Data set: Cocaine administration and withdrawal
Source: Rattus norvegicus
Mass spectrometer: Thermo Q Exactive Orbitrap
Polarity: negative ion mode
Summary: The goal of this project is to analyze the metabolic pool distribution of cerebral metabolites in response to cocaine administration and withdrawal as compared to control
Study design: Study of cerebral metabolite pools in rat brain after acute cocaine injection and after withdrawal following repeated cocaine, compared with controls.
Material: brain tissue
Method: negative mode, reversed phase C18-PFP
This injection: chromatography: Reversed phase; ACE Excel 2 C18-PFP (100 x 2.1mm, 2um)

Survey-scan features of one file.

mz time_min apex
369.2 1.78 1.9e5
585.0 1.79 5.1e5
292.1 1.79 4.4e5
207.1 1.79 8.4e4
202.1 1.79 4.1e4
395.1 1.80 6.3e4
281.1 1.80 4.6e4
233.0 1.82 4.2e5
243.1 1.82 4.7e4
296.1 1.83 1.0e5
364.2 1.83 7.1e4
411.2 1.87 8.1e4
453.3 1.89 7.9e4
526.2 1.89 5.0e4
172.1 1.89 1.1e6
171.3 1.89 1.2e5
218.1 1.89 4.6e4
549.2 1.92 5.7e4
164.0 1.92 7.3e5
369.1 1.92 5.0e4
368.2 1.93 8.0e4
274.1 1.94 3.0e5
217.0 1.96 6.7e4
222.0 1.96 4.9e4
266.0 1.97 6.7e4
134.0 1.97 4.9e4
680.3 1.99 4.9e4
345.1 2.01 6.5e4
235.1 2.04 6.7e4
258.1 2.05 1.6e5
754.1 2.05 3.8e4
518.2 2.06 4.2e5
777.0 2.06 7.7e4
680.3 2.07 4.8e4
188.0 2.09 2.6e5
326.1 2.09 1.8e5
515.0 2.09 8.1e4
144.0 2.09 5.4e4
653.0 2.09 4.0e4
363.1 2.10 4.9e4
